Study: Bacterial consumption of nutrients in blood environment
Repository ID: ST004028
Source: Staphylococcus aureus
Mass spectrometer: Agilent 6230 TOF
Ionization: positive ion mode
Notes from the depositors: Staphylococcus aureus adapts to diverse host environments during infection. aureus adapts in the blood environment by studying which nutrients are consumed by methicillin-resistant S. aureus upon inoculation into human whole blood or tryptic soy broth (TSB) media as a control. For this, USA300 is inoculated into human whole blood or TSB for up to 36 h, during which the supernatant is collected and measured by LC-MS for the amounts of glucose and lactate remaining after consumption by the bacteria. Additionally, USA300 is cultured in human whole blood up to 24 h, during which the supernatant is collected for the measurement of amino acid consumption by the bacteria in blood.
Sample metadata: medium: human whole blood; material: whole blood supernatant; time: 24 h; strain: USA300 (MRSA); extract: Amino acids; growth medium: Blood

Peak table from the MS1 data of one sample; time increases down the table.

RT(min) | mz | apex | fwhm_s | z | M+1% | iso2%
12.97 | 216.051 | 1.2e4 | 7 | - | - | -
12.97 | 112.552 | 1.1e4 | 26 | - | - | -
12.97 | 159.011 | 1.0e4 | 16 | - | - | -
12.97 | 303.094 | 7.8e3 | 13 | - | - | -
12.97 | 239.184 | 7.7e3 | 8 | - | - | -
12.97 | 68.996 | 7.5e3 | 40 | - | - | -
12.98 | 265.109 | 3.4e4 | 187 | - | - | -
12.98 | 235.087 | 1.9e4 | 10 | - | - | -
12.98 | 302.967 | 1.2e4 | 59 | - | - | -
12.98 | 359.013 | 9.0e3 | 64 | - | - | -
12.98 | 204.049 | 8.2e3 | 15 | - | - | -
12.98 | 113.046 | 7.7e3 | 10 | - | - | -
12.98 | 408.540 | 7.1e3 | 9 | - | - | -
12.98 | 150.572 | 6.9e3 | 12 | - | - | -
13.00 | 175.023 | 2.8e4 | 47 | - | - | -
13.00 | 127.069 | 2.3e4 | 41 | - | - | -
13.00 | 224.107 | 6.9e3 | 9 | - | - | -
13.00 | 422.984 | 6.6e3 | 22 | - | - | -
13.02 | 116.062 | 2.9e4 | 16 | - | - | -
13.02 | 223.072 | 2.3e4 | 33 | - | - | -
13.02 | 236.093 | 1.6e4 | 27 | - | - | -
13.02 | 345.015 | 7.6e3 | 93 | - | - | -
13.03 | 221.066 | 3.3e4 | 53 | - | - | -
13.03 | 200.178 | 1.9e4 | 12 | - | - | -
13.03 | 305.109 | 9.8e3 | 10 | - | - | -
13.03 | 192.097 | 6.7e3 | 18 | - | - | -
13.05 | 229.121 | 2.4e4 | 173 | - | - | -
13.05 | 237.097 | 1.9e4 | 10 | - | - | -
13.05 | 250.108 | 1.3e4 | 127 | - | - | -
13.05 | 327.135 | 6.4e3 | 7 | - | - | -
13.07 | 257.132 | 1.2e4 | 20 | - | - | -
13.08 | 182.116 | 1.8e4 | 34 | - | - | -
13.08 | 141.033 | 1.7e4 | 21 | - | - | -
13.08 | 291.092 | 7.2e3 | 29 | - | - | -
13.08 | 238.104 | 6.9e3 | 10 | - | - | -
13.08 | 229.201 | 6.8e3 | 8 | - | - | -
13.08 | 256.119 | 6.4e3 | 9 | - | - | -
13.10 | 231.113 | 2.4e4 | 28 | - | - | -
13.10 | 235.082 | 1.7e4 | 20 | - | - | -
13.10 | 293.106 | 1.4e4 | 6 | - | - | -
13.10 | 291.098 | 8.2e3 | 21 | - | - | -
13.10 | 413.228 | 6.7e3 | 29 | - | - | -
13.12 | 127.122 | 1.9e4 | 15 | - | - | -
13.12 | 235.136 | 9.9e3 | 9 | - | - | -
13.12 | 367.065 | 6.8e3 | 30 | - | - | -
13.13 | 223.124 | 1.6e4 | 34 | - | - | -
13.13 | 307.123 | 9.1e3 | 25 | - | - | -
13.13 | 204.044 | 6.6e3 | 20 | - | - | -
13.15 | 182.070 | 2.3e4 | 71 | - | - | -
13.17 | 279.097 | 9.8e3 | 11 | - | - | -
13.18 | 147.163 | 2.3e4 | 6 | - | - | -
13.18 | 271.103 | 1.3e4 | 5 | - | - | -
13.18 | 273.074 | 7.5e3 | 10 | - | - | -
13.20 | 196.088 | 1.4e4 | 20 | - | - | -
13.20 | 239.184 | 1.2e4 | 9 | - | - | -
13.20 | 272.090 | 6.9e3 | 15 | - | - | -
13.22 | 144.629 | 2.8e4 | 13 | - | - | -
13.22 | 357.254 | 2.8e4 | 14 | 1 | 26 | -
13.22 | 156.150 | 2.2e4 | 15 | - | - | -
13.22 | 233.074 | 1.2e4 | 16 | - | - | -
13.22 | 413.226 | 6.3e3 | 8 | - | - | -
13.23 | 301.263 | 1.3e4 | 13 | - | - | -
13.23 | 153.072 | 6.6e3 | 37 | - | - | -
13.25 | 210.100 | 1.9e4 | 27 | - | - | -
13.25 | 310.208 | 1.4e4 | 39 | - | - | -
13.25 | 222.111 | 1.1e4 | 40 | - | - | -
13.25 | 203.102 | 9.8e3 | 47 | - | - | -
13.27 | 381.219 | 6.6e3 | 8 | - | - | -
13.28 | 323.044 | 8.9e3 | 166 | - | - | -
13.28 | 189.063 | 8.1e3 | 11 | - | - | -
13.30 | 271.103 | 1.4e4 | 9 | - | - | -
13.30 | 265.173 | 8.4e3 | 10 | - | - | -
13.30 | 170.075 | 7.9e3 | 19 | - | - | -
13.30 | 276.993 | 6.3e3 | 15 | - | - | -
13.32 | 158.968 | 7.9e3 | 10 | - | - | -
13.32 | 292.256 | 7.4e3 | 15 | - | - | -
13.32 | 459.392 | 7.3e3 | 56 | - | - | -
13.32 | 408.296 | 7.1e3 | 8 | - | - | -
13.33 | 293.134 | 1.6e4 | 14 | - | - | -
13.33 | 262.094 | 8.2e3 | 20 | - | - | -
13.33 | 200.038 | 8.1e3 | 10 | - | - | -
13.33 | 246.120 | 7.8e3 | 9 | - | - | -
13.33 | 232.111 | 7.8e3 | 6 | - | - | -
13.33 | 297.152 | 6.7e3 | 9 | - | - | -
13.37 | 76.038 | 1.1e4 | 18 | - | - | -
13.37 | 287.093 | 1.1e4 | 98 | - | - | -
13.37 | 257.131 | 9.6e3 | 54 | - | - | -
13.38 | 369.251 | 1.5e4 | 15 | - | - | -
13.40 | 262.099 | 1.0e4 | 6 | - | - | -
13.40 | 188.058 | 7.3e3 | 28 | - | - | -
13.42 | 123.016 | 1.7e4 | 35 | - | - | -
13.42 | 381.231 | 7.2e3 | 8 | - | - | -
13.42 | 291.106 | 6.6e3 | 7 | - | - | -
13.43 | 307.132 | 8.1e3 | 24 | - | - | -
13.43 | 142.078 | 6.8e3 | 19 | - | - | -
13.45 | 271.107 | 1.5e4 | 100 | - | - | -
13.45 | 233.079 | 1.4e4 | 12 | - | - | -
13.45 | 213.103 | 1.0e4 | 14 | - | - | -
13.45 | 506.512 | 7.6e3 | 10 | 2 | 80 | -
13.45 | 506.764 | 7.0e3 | 10 | - | - | -
